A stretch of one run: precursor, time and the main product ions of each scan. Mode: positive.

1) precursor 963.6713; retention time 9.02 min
[158.9642,112]; [192.9985,87]; [197.9808,85]; [226.9561,186]; [227.9664,90]; [243.8766,88]; [265.9633,113]; [459.8516,91]; [519.3279,112]; [593.4310,94]; [623.3979,91]; [628.4077,117]; [698.5089,85]; [704.5131,87]; [720.1638,99]; [837.5354,87]; [930.6572,183]; [959.6763,94]; [960.7035,87]; [961.6547,209]; [961.7054,94]; [963.6713,1000]

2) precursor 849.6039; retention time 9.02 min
[129.9884,92]; [151.0301,103]; [158.9646,167]; [226.9544,143]; [231.1353,90]; [265.9550,111]; [365.1335,89]; [373.2216,113]; [397.3428,90]; [424.1886,93]; [430.9030,100]; [647.7819,97]; [776.5494,111]; [778.5759,107]; [779.5466,121]; [826.5710,90]; [845.6451,244]; [846.1142,118]; [846.6359,380]; [847.6128,302]; [847.6595,182]; [849.6078,1000]

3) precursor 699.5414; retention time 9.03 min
[90.9781,55]; [158.9631,233]; [189.0406,47]; [226.9550,229]; [245.0764,46]; [265.9752,51]; [321.1675,56]; [362.9153,73]; [362.9607,51]; [399.2421,58]; [401.2276,51]; [417.2288,168]; [422.0936,46]; [430.9109,52]; [442.2659,47]; [443.2906,71]; [445.2946,60]; [451.4083,52]; [697.5138,56]; [697.5469,68]; [697.9783,74]; [699.5374,1000]

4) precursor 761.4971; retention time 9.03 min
[158.9667,61]; [226.9541,120]; [265.9615,104]; [283.0595,59]; [409.7693,64]; [419.1124,59]; [467.2661,66]; [726.5043,65]; [727.5067,1000]; [727.6091,72]; [728.0097,751]; [728.5027,378]; [729.0184,205]; [729.5162,78]; [742.8425,64]; [757.5754,124]; [757.7286,67]; [758.5662,147]; [759.0577,89]; [759.4750,70]; [759.5461,234]; [759.8328,100]

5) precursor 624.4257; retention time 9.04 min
[158.9654,363]; [198.9581,127]; [200.9484,130]; [226.9516,195]; [272.1923,125]; [277.1787,125]; [282.9558,125]; [311.3037,127]; [315.1661,147]; [333.7397,142]; [340.3540,127]; [343.1923,229]; [369.2491,238]; [370.2366,224]; [486.9104,127]; [514.4729,127]; [593.4058,130]; [595.0637,127]; [621.5011,261]; [621.8736,139]; [622.4528,433]; [624.4296,1000]

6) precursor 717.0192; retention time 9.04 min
[115.1139,521]; [154.9427,265]; [173.1516,592]; [185.1381,298]; [214.1557,275]; [226.9494,265]; [231.1910,346]; [273.1904,464]; [397.2710,493]; [417.2298,374]; [430.9065,355]; [435.1686,308]; [645.4443,270]; [659.4670,303]; [681.9603,336]; [712.9775,971]; [713.5397,408]; [713.9489,298]; [713.9899,621]; [714.5240,881]; [714.8950,298]; [715.0286,1000]

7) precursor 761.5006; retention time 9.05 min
[84.9388,45]; [129.9868,54]; [226.9486,111]; [265.9559,50]; [337.1033,54]; [401.9468,49]; [726.4683,42]; [727.0001,45]; [727.4171,46]; [727.5065,1000]; [728.0082,994]; [728.5128,273]; [729.0103,173]; [729.5161,66]; [738.4879,56]; [757.5596,91]; [758.5061,54]; [758.5175,47]; [758.5860,84]; [759.0565,49]; [759.5738,94]; [759.8286,83]

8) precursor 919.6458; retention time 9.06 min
[158.9643,132]; [197.9786,104]; [226.9518,241]; [237.2087,70]; [304.2551,62]; [304.9700,83]; [321.9212,69]; [362.9207,162]; [378.2807,91]; [451.3029,89]; [586.4271,73]; [666.4267,68]; [677.9844,108]; [728.5391,66]; [749.5024,66]; [779.6271,66]; [872.4108,64]; [889.1915,82]; [915.6724,64]; [916.6752,118]; [917.6678,283]; [919.6485,1000]

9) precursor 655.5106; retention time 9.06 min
[46.9336,51]; [107.9783,55]; [125.0950,54]; [217.1077,56]; [226.9806,43]; [312.8863,47]; [345.2516,51]; [371.2153,45]; [385.1690,49]; [385.2356,49]; [401.2722,44]; [403.2481,75]; [404.2454,44]; [427.3024,47]; [496.8291,52]; [588.6443,59]; [603.4073,45]; [624.9374,98]; [653.1054,47]; [653.4802,60]; [653.5164,60]; [655.5100,1000]

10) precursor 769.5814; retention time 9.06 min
[109.0741,65]; [158.9654,192]; [226.9513,225]; [227.9956,68]; [294.9418,87]; [362.9299,159]; [411.1998,66]; [446.2773,65]; [483.2642,81]; [485.2836,144]; [497.3389,83]; [515.3625,93]; [561.9225,64]; [632.4213,118]; [727.5084,65]; [731.8868,70]; [765.5836,67]; [767.0687,67]; [767.5588,163]; [767.5978,147]; [768.0256,109]; [769.5764,1000]

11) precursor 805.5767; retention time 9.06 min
[158.9647,143]; [197.9730,127]; [226.9510,362]; [267.1603,199]; [271.1487,130]; [331.2072,183]; [391.8242,143]; [430.9168,188]; [487.3276,130]; [546.8651,145]; [773.0759,132]; [783.1457,163]; [784.1946,130]; [801.5938,420]; [802.1060,324]; [802.6027,518]; [802.8759,315]; [803.0012,188]; [803.2213,181]; [803.6011,188]; [803.8791,194]; [805.5763,1000]

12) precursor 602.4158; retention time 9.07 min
[129.9885,174]; [158.9668,176]; [193.0397,100]; [224.0494,94]; [226.9530,272]; [265.9606,250]; [315.1519,100]; [315.1912,142]; [317.1732,185]; [320.2026,104]; [331.1475,105]; [347.2204,383]; [363.2034,98]; [365.1365,102]; [401.9408,152]; [477.8135,96]; [533.4078,124]; [599.3777,98]; [599.4175,98]; [600.4139,168]; [600.4573,128]; [602.4162,1000]

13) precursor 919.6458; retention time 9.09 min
[129.9878,147]; [158.9655,124]; [226.9534,224]; [265.9652,109]; [351.1635,102]; [352.2115,98]; [391.2767,113]; [430.9112,92]; [563.9684,151]; [565.9732,121]; [631.4269,107]; [632.4353,149]; [667.4864,96]; [747.5157,109]; [833.5532,96]; [834.5670,110]; [889.2631,96]; [915.6686,113]; [916.6342,120]; [916.7202,106]; [917.6666,118]; [919.6503,1000]

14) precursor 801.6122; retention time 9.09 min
[158.9629,159]; [226.9502,108]; [337.1387,57]; [337.2358,58]; [465.3653,58]; [545.3583,64]; [601.4532,60]; [650.5488,63]; [720.4834,62]; [720.9660,69]; [727.5126,100]; [735.5246,78]; [764.0309,67]; [775.0054,65]; [779.0518,58]; [783.4818,64]; [797.0545,64]; [797.5985,141]; [798.5292,78]; [799.5584,162]; [799.6198,145]; [801.6047,1000]

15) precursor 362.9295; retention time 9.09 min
[90.9777,845]; [99.0483,440]; [105.0337,1000]; [119.0907,702]; [128.9320,452]; [143.0449,405]; [158.9638,750]; [173.2071,393]; [194.2162,464]; [224.0976,595]; [226.9532,1000]; [232.8044,381]; [243.1354,560]; [246.0945,417]; [259.8595,631]; [274.1718,667]; [297.1800,393]; [347.1839,500]; [347.2766,690]; [360.2355,440]; [361.1533,524]; [361.2372,607]

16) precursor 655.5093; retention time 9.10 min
[129.9887,31]; [225.1136,45]; [269.1051,31]; [275.7051,33]; [326.3065,33]; [333.1744,50]; [361.2370,60]; [375.2057,43]; [399.2644,44]; [410.2781,40]; [449.1988,37]; [526.8299,31]; [539.2947,34]; [567.5382,35]; [591.5009,35]; [612.5093,37]; [629.1270,32]; [652.4423,31]; [653.4528,43]; [653.4956,40]; [653.9553,33]; [655.5098,1000]

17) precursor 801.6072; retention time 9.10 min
[158.9631,79]; [226.9517,255]; [455.5344,56]; [524.8459,64]; [545.2219,59]; [545.3721,98]; [546.3415,84]; [554.9694,60]; [623.6276,64]; [689.9534,61]; [691.8254,60]; [728.5056,75]; [728.5468,74]; [754.8167,62]; [778.1588,65]; [782.0078,105]; [783.8718,58]; [797.6176,70]; [798.6132,63]; [798.6250,72]; [799.6245,182]; [801.6056,1000]

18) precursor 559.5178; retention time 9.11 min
[95.0871,122]; [116.0742,151]; [156.0519,110]; [197.8301,131]; [218.9244,107]; [227.0844,98]; [233.1097,163]; [260.1418,113]; [277.1499,98]; [289.1687,119]; [291.9754,113]; [298.9275,160]; [303.1956,125]; [325.2011,157]; [342.7705,98]; [354.1385,101]; [356.2386,113]; [359.2588,107]; [422.3689,157]; [430.3674,98]; [557.4235,125]; [559.5164,1000]

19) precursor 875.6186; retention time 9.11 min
[100.0841,91]; [129.9869,134]; [150.1909,110]; [158.9626,351]; [197.9730,176]; [213.0911,102]; [226.9529,387]; [265.9643,99]; [347.2360,94]; [362.9147,104]; [401.9305,112]; [559.5137,99]; [616.4399,123]; [727.7204,90]; [810.6047,102]; [871.7969,93]; [872.6127,617]; [873.1183,435]; [873.6169,362]; [873.6982,220]; [873.7571,150]; [875.6238,1000]

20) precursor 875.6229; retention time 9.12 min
[129.9881,210]; [143.0971,118]; [158.9719,109]; [200.9544,101]; [217.0012,101]; [217.0921,109]; [226.9493,319]; [265.9625,349]; [305.2381,103]; [469.9299,139]; [498.9066,150]; [789.4977,167]; [810.6155,122]; [871.6418,116]; [871.7173,189]; [872.1508,116]; [872.6061,574]; [873.1160,576]; [873.3290,107]; [873.6294,413]; [874.1194,291]; [875.6251,1000]

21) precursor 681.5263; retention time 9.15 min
[158.9591,132]; [263.8820,84]; [268.1368,84]; [312.3103,83]; [336.2481,89]; [337.0989,220]; [365.1337,187]; [366.1432,91]; [367.1447,84]; [372.2451,96]; [379.7447,101]; [385.2065,93]; [388.8508,84]; [401.2298,342]; [402.2404,112]; [430.3256,104]; [457.2586,99]; [678.5310,112]; [678.5646,114]; [679.4609,195]; [679.5358,106]; [681.5262,1000]

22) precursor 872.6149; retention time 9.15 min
[226.9506,373]; [265.9931,176]; [348.0772,89]; [362.9272,281]; [401.9361,99]; [430.9199,169]; [434.9001,87]; [466.2447,90]; [469.9246,121]; [498.8916,94]; [526.4505,94]; [533.4069,90]; [559.5193,174]; [615.4156,124]; [801.6005,167]; [829.0718,90]; [848.1555,92]; [868.6143,95]; [869.2704,106]; [869.6515,263]; [870.6472,191]; [872.6175,1000]

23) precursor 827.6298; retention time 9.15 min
[129.9856,210]; [158.9657,284]; [189.1231,143]; [226.9539,437]; [367.2108,166]; [481.3592,153]; [517.2757,156]; [517.3393,192]; [559.3746,169]; [569.3521,166]; [571.3546,159]; [689.9750,151]; [690.4773,161]; [718.0797,148]; [727.5049,320]; [784.8676,156]; [823.5157,159]; [824.0892,151]; [825.0606,166]; [825.5876,279]; [825.6194,248]; [827.6210,1000]

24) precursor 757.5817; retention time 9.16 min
[226.9531,122]; [265.9572,90]; [361.2361,74]; [395.3712,56]; [399.2480,63]; [421.2493,57]; [516.8493,65]; [712.0762,59]; [712.1451,63]; [719.9886,77]; [720.9482,62]; [727.5059,1000]; [728.0123,696]; [728.5202,235]; [728.7659,68]; [729.0124,66]; [754.0182,67]; [754.5303,154]; [755.5228,101]; [755.5909,85]; [756.0121,135]; [757.5748,572]

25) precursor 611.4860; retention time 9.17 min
[158.9644,38]; [159.1250,41]; [186.0866,35]; [267.1728,57]; [299.0481,39]; [329.2147,65]; [330.2052,40]; [355.2375,36]; [373.8474,43]; [387.6566,38]; [490.9974,38]; [542.8892,36]; [582.2521,38]; [589.4072,41]; [589.5149,38]; [608.4857,48]; [609.1628,35]; [609.4263,91]; [609.5092,117]; [609.6097,51]; [609.9308,60]; [611.4875,1000]

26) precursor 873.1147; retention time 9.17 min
[111.0418,80]; [226.9510,254]; [355.0876,83]; [362.9248,153]; [365.1266,87]; [401.1264,78]; [401.9385,121]; [430.9073,150]; [469.9133,95]; [469.9644,98]; [638.3735,92]; [673.9039,75]; [739.5109,80]; [792.2122,75]; [805.8713,75]; [857.5417,81]; [869.6415,190]; [870.6204,173]; [870.6639,139]; [870.6783,187]; [871.5437,93]; [873.1158,1000]

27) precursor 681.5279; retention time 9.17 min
[52.0611,55]; [158.9619,48]; [205.0836,61]; [226.9489,60]; [254.1409,47]; [337.1039,91]; [365.1384,126]; [399.2080,71]; [401.2309,634]; [402.2383,62]; [466.0739,52]; [543.4083,50]; [616.4285,55]; [646.4731,51]; [654.0336,55]; [660.7177,61]; [678.3518,49]; [678.5355,86]; [679.3176,56]; [679.4568,73]; [679.5297,157]; [681.5281,1000]

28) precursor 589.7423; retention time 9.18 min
[129.9918,99]; [281.2470,101]; [331.2248,116]; [365.1288,144]; [411.0336,107]; [465.3529,97]; [474.2880,105]; [475.1675,107]; [519.4078,107]; [520.4507,97]; [532.0139,112]; [558.4124,182]; [558.8895,103]; [571.9101,94]; [585.0577,107]; [586.4008,109]; [586.4751,94]; [586.9090,99]; [587.4824,165]; [587.5319,157]; [587.9124,225]; [589.7395,1000]

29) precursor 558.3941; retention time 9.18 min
[101.8505,345]; [123.1217,338]; [136.8375,283]; [145.0977,324]; [158.9672,276]; [191.0041,290]; [191.0259,614]; [226.9535,359]; [226.9857,283]; [261.1421,441]; [263.1668,469]; [281.3370,310]; [301.1391,297]; [303.2304,572]; [345.1753,317]; [353.1006,297]; [466.2070,276]; [466.3745,283]; [489.1974,283]; [555.4310,497]; [556.3667,414]; [558.3949,1000]

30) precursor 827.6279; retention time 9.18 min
[161.1330,97]; [170.0914,99]; [226.9551,335]; [232.0771,101]; [351.2213,129]; [389.2517,99]; [401.9300,114]; [480.4139,102]; [545.3614,184]; [569.3345,129]; [571.3538,101]; [689.4847,162]; [690.0017,134]; [708.4897,106]; [727.5332,110]; [752.6716,99]; [759.5374,97]; [823.6290,112]; [825.5204,104]; [825.6283,147]; [826.0931,121]; [827.6276,1000]

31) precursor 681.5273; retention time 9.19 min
[87.8948,61]; [160.0190,61]; [199.1495,50]; [218.0543,57]; [292.9853,64]; [343.2380,52]; [358.8291,63]; [365.1385,53]; [399.2179,53]; [401.2299,653]; [402.1342,60]; [402.2320,112]; [403.2370,56]; [429.2541,54]; [545.3748,53]; [569.2114,89]; [666.4516,56]; [678.4224,61]; [679.4777,88]; [679.5235,75]; [679.5624,101]; [681.5293,1000]

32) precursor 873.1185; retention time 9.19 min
[226.9488,354]; [265.9671,238]; [281.2415,147]; [294.9427,141]; [362.9266,240]; [430.9128,150]; [431.9264,117]; [469.9212,175]; [469.9521,93]; [527.4003,99]; [532.4861,117]; [537.9131,109]; [560.5166,129]; [689.9956,94]; [741.8750,124]; [838.7253,94]; [851.2399,96]; [869.5881,183]; [869.6436,293]; [870.6765,129]; [871.3663,126]; [873.1171,1000]

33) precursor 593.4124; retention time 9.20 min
[97.0340,106]; [167.0653,119]; [226.9638,104]; [309.2482,104]; [369.2627,102]; [385.2949,104]; [486.9251,110]; [487.4167,102]; [508.8295,104]; [545.4305,108]; [558.3992,134]; [559.4049,102]; [589.4027,108]; [589.7338,261]; [589.9637,102]; [590.0654,168]; [590.4033,380]; [590.7366,172]; [591.3806,166]; [591.4362,146]; [591.4706,225]; [593.4135,1000]

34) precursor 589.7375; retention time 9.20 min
[151.0499,99]; [158.9592,140]; [183.0983,116]; [247.1642,121]; [249.1691,83]; [265.9668,91]; [277.1829,91]; [287.1803,91]; [307.1660,83]; [317.1294,93]; [346.2434,85]; [347.2173,157]; [395.2651,91]; [447.3545,83]; [485.1320,85]; [521.4266,157]; [581.8052,85]; [586.7321,135]; [587.4125,148]; [587.4832,121]; [587.5438,229]; [589.7399,1000]

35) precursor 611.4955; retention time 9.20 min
[135.0058,327]; [158.9642,259]; [189.0248,327]; [241.0963,265]; [259.1292,272]; [271.1607,339]; [329.2201,494]; [358.2568,259]; [386.1306,265]; [487.1050,259]; [494.3336,284]; [545.4770,253]; [553.9343,407]; [557.9290,358]; [589.3907,272]; [589.7388,321]; [608.5020,278]; [609.4006,315]; [609.4367,1000]; [609.4974,407]; [609.7413,259]; [609.9288,333]

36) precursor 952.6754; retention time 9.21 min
[226.9532,525]; [294.9430,194]; [337.7378,154]; [362.9240,173]; [384.9670,151]; [401.9467,151]; [552.2834,164]; [634.8806,182]; [676.8798,151]; [696.9288,164]; [814.9221,164]; [861.8202,151]; [882.6636,154]; [883.6489,194]; [883.6930,213]; [919.6680,188]; [948.1785,173]; [948.7174,216]; [949.6121,188]; [949.6949,207]; [950.8195,173]; [952.6777,1000]

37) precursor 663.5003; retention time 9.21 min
[149.1313,130]; [161.1297,125]; [189.1674,125]; [209.1159,120]; [217.0810,212]; [226.9518,147]; [239.1250,1000]; [240.1299,178]; [249.1087,118]; [264.2703,118]; [283.2639,154]; [298.2718,149]; [311.2919,192]; [323.2019,118]; [325.1837,123]; [337.1103,132]; [546.3915,139]; [547.6633,130]; [627.7772,149]; [661.4894,464]; [661.5477,188]; [663.4938,765]

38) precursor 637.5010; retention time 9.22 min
[99.0485,117]; [105.9673,119]; [130.0003,141]; [151.1284,114]; [158.9656,281]; [161.0953,145]; [181.8657,119]; [207.1279,141]; [226.9499,605]; [227.9517,133]; [301.2188,114]; [311.2923,119]; [329.2088,114]; [334.1267,112]; [385.2411,124]; [448.3024,124]; [459.1755,112]; [601.9019,109]; [602.9219,162]; [634.5079,109]; [635.4880,141]; [637.5035,1000]

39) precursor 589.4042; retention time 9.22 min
[158.9696,128]; [193.0849,130]; [207.1479,109]; [219.9735,130]; [261.1445,149]; [279.9981,109]; [294.9327,142]; [318.9671,121]; [333.2004,116]; [395.1949,128]; [398.7011,154]; [462.2786,114]; [466.3235,168]; [483.2473,111]; [557.4138,123]; [585.5491,159]; [586.4008,126]; [586.4556,180]; [587.4145,237]; [587.4644,282]; [587.5533,258]; [589.4059,1000]

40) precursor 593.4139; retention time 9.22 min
[96.0476,92]; [137.1029,110]; [148.0059,92]; [156.9478,100]; [183.0960,130]; [219.1102,94]; [226.9514,104]; [265.9679,104]; [277.1041,92]; [320.8670,110]; [349.9506,102]; [522.4284,102]; [589.7354,289]; [590.0810,365]; [590.4031,580]; [590.4417,141]; [590.4913,124]; [590.7546,100]; [591.2796,134]; [591.4702,153]; [591.4899,110]; [593.4197,1000]

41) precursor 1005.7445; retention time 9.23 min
[129.9834,215]; [158.9630,156]; [199.9956,113]; [226.9512,578]; [228.9525,113]; [294.9378,175]; [309.2789,123]; [365.1272,196]; [431.9166,118]; [484.2751,149]; [519.3358,198]; [520.3968,127]; [533.3918,116]; [566.8876,127]; [589.3615,177]; [595.8239,125]; [677.5748,123]; [814.5266,123]; [887.6523,130]; [1001.7535,158]; [1003.7159,288]; [1005.7421,1000]

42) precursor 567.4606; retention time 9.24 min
[59.0171,64]; [90.9753,45]; [101.8526,46]; [123.1660,51]; [129.9935,51]; [158.9646,144]; [161.1281,45]; [215.0676,46]; [217.0312,51]; [223.1317,53]; [226.9528,295]; [251.1291,56]; [255.0677,73]; [270.0786,56]; [317.1443,58]; [357.3061,50]; [366.1369,62]; [416.2862,82]; [562.0621,50]; [565.3030,67]; [565.4318,49]; [567.4604,1000]

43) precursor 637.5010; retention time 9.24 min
[49.0693,89]; [130.0038,98]; [158.9635,130]; [161.8230,80]; [196.2506,89]; [226.9531,359]; [227.9595,87]; [229.0399,87]; [251.1638,85]; [259.1298,78]; [282.2754,78]; [283.2625,89]; [309.1671,96]; [343.2278,92]; [531.1805,83]; [571.3879,85]; [588.0975,99]; [635.1729,83]; [635.4960,203]; [635.5118,146]; [635.9750,83]; [637.5027,1000]

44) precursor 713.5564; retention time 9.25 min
[150.1278,161]; [217.1133,153]; [218.9131,147]; [233.0751,158]; [277.1439,182]; [319.1483,156]; [321.1693,153]; [325.2592,150]; [401.2396,190]; [402.2293,216]; [403.2277,153]; [429.2603,383]; [445.3265,150]; [469.2913,158]; [473.3234,167]; [549.3913,176]; [684.7474,150]; [709.9682,179]; [710.9840,199]; [711.5148,271]; [711.5583,288]; [713.5577,1000]

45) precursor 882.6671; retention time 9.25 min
[57.0283,214]; [162.9505,229]; [163.0065,195]; [170.1539,236]; [191.1088,225]; [226.9518,738]; [228.9526,210]; [263.1240,247]; [265.9650,262]; [401.2265,259]; [553.4117,191]; [566.4551,191]; [654.4515,202]; [679.3360,195]; [775.7991,206]; [845.6237,225]; [848.3321,266]; [852.1036,251]; [879.4483,202]; [879.6132,221]; [879.6569,528]; [882.6630,1000]

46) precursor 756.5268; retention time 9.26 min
[102.0711,35]; [129.9613,37]; [158.9649,39]; [226.9521,95]; [243.1908,34]; [255.1175,33]; [265.9586,69]; [365.1366,37]; [430.9151,33]; [629.1407,37]; [716.2899,35]; [719.7427,39]; [727.5107,57]; [728.4971,33]; [741.4028,40]; [752.5454,47]; [752.6398,39]; [753.5737,58]; [753.8158,36]; [754.5068,62]; [754.5878,73]; [756.5256,1000]

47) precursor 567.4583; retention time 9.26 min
[120.9685,47]; [158.9648,218]; [158.9916,65]; [226.9502,303]; [227.9448,47]; [244.9679,48]; [287.9150,47]; [298.9132,61]; [365.0024,55]; [366.9083,49]; [451.3753,79]; [466.0470,48]; [482.3891,64]; [497.0957,64]; [499.3695,82]; [500.3730,51]; [509.3897,53]; [552.8156,48]; [564.3981,54]; [564.6045,51]; [564.9630,54]; [567.4568,1000]

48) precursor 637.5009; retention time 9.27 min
[90.9758,60]; [129.9873,57]; [149.0231,64]; [158.9674,55]; [184.8945,67]; [221.9206,56]; [225.1105,70]; [226.9505,177]; [227.9598,111]; [233.1062,67]; [256.0172,64]; [283.2775,64]; [324.8420,55]; [329.2076,66]; [365.1392,55]; [386.2161,66]; [522.0792,60]; [606.4110,64]; [634.5079,120]; [635.4323,72]; [635.4835,74]; [637.4994,1000]

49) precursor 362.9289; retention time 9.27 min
[89.9592,290]; [106.0632,310]; [122.1392,303]; [128.9115,252]; [143.0803,323]; [158.9632,1000]; [159.9635,252]; [165.2043,258]; [226.9493,749]; [243.1009,800]; [243.8829,342]; [248.1340,232]; [271.8452,239]; [276.0779,335]; [278.8403,271]; [317.1962,252]; [321.1431,374]; [343.2081,252]; [350.8911,303]; [360.2152,284]; [361.1981,368]; [361.2392,761]

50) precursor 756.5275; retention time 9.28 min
[158.9670,42]; [226.9519,80]; [265.9633,36]; [388.0315,15]; [447.2866,16]; [469.9301,17]; [632.4220,16]; [688.4863,17]; [721.9744,19]; [727.9972,25]; [744.1396,17]; [750.5053,17]; [753.0446,19]; [753.5302,27]; [753.5752,33]; [753.7667,16]; [754.1816,15]; [754.5223,41]; [754.5819,25]; [754.6299,16]; [754.7715,18]; [756.5244,1000]

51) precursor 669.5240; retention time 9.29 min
[90.9901,63]; [124.0742,57]; [129.9907,101]; [142.9495,69]; [188.0607,62]; [226.9512,173]; [265.9605,104]; [311.2932,112]; [312.2969,100]; [331.1949,62]; [338.1101,57]; [385.2269,63]; [415.2816,112]; [417.3035,57]; [492.4424,62]; [666.0015,72]; [666.4993,88]; [666.7959,142]; [666.9820,58]; [667.1191,93]; [667.4653,101]; [669.5278,1000]

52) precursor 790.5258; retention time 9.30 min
[163.0821,102]; [200.9521,98]; [226.9531,120]; [302.8488,112]; [352.8981,102]; [362.9359,110]; [465.7937,98]; [511.3123,108]; [564.3770,98]; [721.4958,131]; [723.5496,110]; [755.5304,137]; [756.0154,162]; [756.5301,1000]; [757.0320,678]; [757.5248,363]; [758.0328,280]; [775.2976,118]; [787.5637,365]; [787.5762,137]; [788.4713,108]; [788.5671,332]

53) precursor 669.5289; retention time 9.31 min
[90.9806,254]; [158.9655,362]; [179.9501,165]; [226.9539,454]; [226.9882,165]; [255.2034,149]; [265.9670,168]; [283.2650,203]; [305.9471,178]; [311.2962,224]; [361.2044,197]; [361.2400,216]; [362.9323,176]; [413.2735,170]; [536.6788,146]; [648.4602,162]; [666.1455,165]; [666.7925,343]; [667.1245,576]; [667.4588,592]; [667.9328,162]; [669.5218,1000]

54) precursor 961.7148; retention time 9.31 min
[129.9908,142]; [175.0517,99]; [200.9550,89]; [215.0727,94]; [226.9529,268]; [268.0847,88]; [268.9677,84]; [299.2057,99]; [373.0128,88]; [430.9074,88]; [469.9059,98]; [645.4760,86]; [684.4537,86]; [703.4477,88]; [873.1055,99]; [931.6421,113]; [932.6641,110]; [934.9307,96]; [958.6631,147]; [958.7275,138]; [959.6966,111]; [961.7147,1000]

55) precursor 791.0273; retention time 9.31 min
[158.9674,141]; [204.1388,87]; [216.9221,87]; [226.9520,136]; [227.9539,87]; [265.9540,119]; [567.8881,93]; [650.4670,87]; [723.5638,91]; [747.5160,89]; [750.0046,87]; [756.5315,996]; [757.0296,1000]; [757.4500,106]; [757.5273,513]; [758.0316,87]; [762.5110,100]; [772.7642,106]; [787.5794,299]; [788.0351,93]; [788.5635,195]; [789.4791,108]

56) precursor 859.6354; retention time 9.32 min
[226.9529,676]; [233.1789,131]; [265.9595,185]; [362.9191,136]; [441.2805,136]; [464.9360,144]; [502.0160,149]; [525.8620,129]; [559.4373,146]; [561.4003,129]; [783.2361,146]; [792.6135,165]; [803.2017,152]; [845.5571,129]; [847.5300,134]; [853.5498,134]; [855.6589,193]; [856.6737,213]; [857.0721,165]; [857.6069,393]; [857.6559,542]; [859.6410,1000]

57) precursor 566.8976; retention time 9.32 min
[72.9184,99]; [90.9806,101]; [125.9887,88]; [129.9870,98]; [147.1213,86]; [158.9640,417]; [224.9287,83]; [226.9532,1000]; [226.9870,92]; [227.9607,150]; [273.1813,83]; [284.1786,103]; [294.9449,289]; [310.3174,99]; [336.2444,105]; [362.9308,310]; [498.3470,96]; [498.9686,92]; [499.3800,180]; [564.5076,99]; [564.7175,96]; [565.0483,114]

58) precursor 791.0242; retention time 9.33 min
[158.9637,61]; [226.9496,47]; [265.9570,57]; [295.1565,49]; [379.9121,52]; [430.9098,53]; [431.9082,77]; [721.4496,49]; [742.6691,49]; [754.9723,49]; [755.5110,92]; [756.5255,1000]; [757.0259,625]; [757.5295,428]; [758.0352,131]; [759.0408,53]; [761.9438,62]; [765.8901,57]; [778.1227,52]; [787.5672,198]; [788.5844,119]; [789.0348,75]

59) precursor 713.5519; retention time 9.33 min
[200.9517,99]; [222.9820,97]; [226.9478,154]; [233.0761,103]; [234.0706,94]; [265.9615,200]; [320.8611,92]; [429.2834,99]; [431.2694,131]; [459.3052,219]; [512.0267,94]; [576.5106,117]; [591.3102,96]; [602.4841,119]; [648.9601,96]; [663.4420,104]; [667.1144,94]; [675.8950,96]; [709.5542,104]; [711.4937,115]; [711.5477,94]; [713.5511,1000]

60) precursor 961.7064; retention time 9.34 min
[195.0118,162]; [217.0007,171]; [217.1208,186]; [226.9463,207]; [226.9682,198]; [265.9640,162]; [304.9690,238]; [358.2067,177]; [365.1575,162]; [365.1841,180]; [430.9102,265]; [435.2848,204]; [487.2966,162]; [664.4873,207]; [710.4517,168]; [843.8792,177]; [929.9373,171]; [942.0866,174]; [957.7079,219]; [958.7574,162]; [959.6787,247]; [961.7159,1000]

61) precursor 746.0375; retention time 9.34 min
[115.1117,348]; [173.1549,261]; [180.0244,201]; [214.1535,301]; [226.9507,371]; [231.1940,291]; [265.9622,324]; [273.1989,234]; [291.2205,221]; [337.0951,274]; [404.9091,264]; [429.2610,268]; [447.9169,237]; [702.8502,304]; [709.3627,354]; [710.4993,304]; [742.5619,274]; [742.6094,231]; [743.5458,1000]; [743.6251,284]; [744.0472,519]; [746.0413,338]

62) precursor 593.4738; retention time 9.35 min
[140.9496,74]; [184.8934,89]; [250.1830,83]; [256.1470,95]; [278.2987,79]; [287.1590,81]; [320.8716,81]; [323.1518,83]; [342.2832,79]; [351.2107,95]; [353.0503,74]; [362.9264,83]; [363.2030,89]; [365.1397,78]; [565.8174,78]; [589.7345,81]; [590.0781,93]; [590.4138,119]; [590.4732,74]; [590.9182,78]; [591.4955,142]; [593.4714,1000]

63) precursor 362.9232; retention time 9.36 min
[90.9709,193]; [90.9861,189]; [132.1532,215]; [153.0649,197]; [158.9641,1000]; [162.0903,211]; [162.1865,241]; [163.0774,259]; [167.0364,206]; [168.8222,202]; [204.1837,206]; [226.9528,482]; [243.0975,360]; [244.1090,180]; [261.1455,197]; [263.1578,246]; [275.1990,215]; [291.3357,171]; [338.3251,197]; [361.0347,162]; [361.2010,171]; [361.2333,351]

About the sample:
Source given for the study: Homo sapiens
MS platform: maXis
Preparation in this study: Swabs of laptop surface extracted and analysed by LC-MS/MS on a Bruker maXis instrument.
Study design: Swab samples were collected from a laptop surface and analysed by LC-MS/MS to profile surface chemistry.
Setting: laptop surface
Material: laptop surface swab
Study: laptop v3
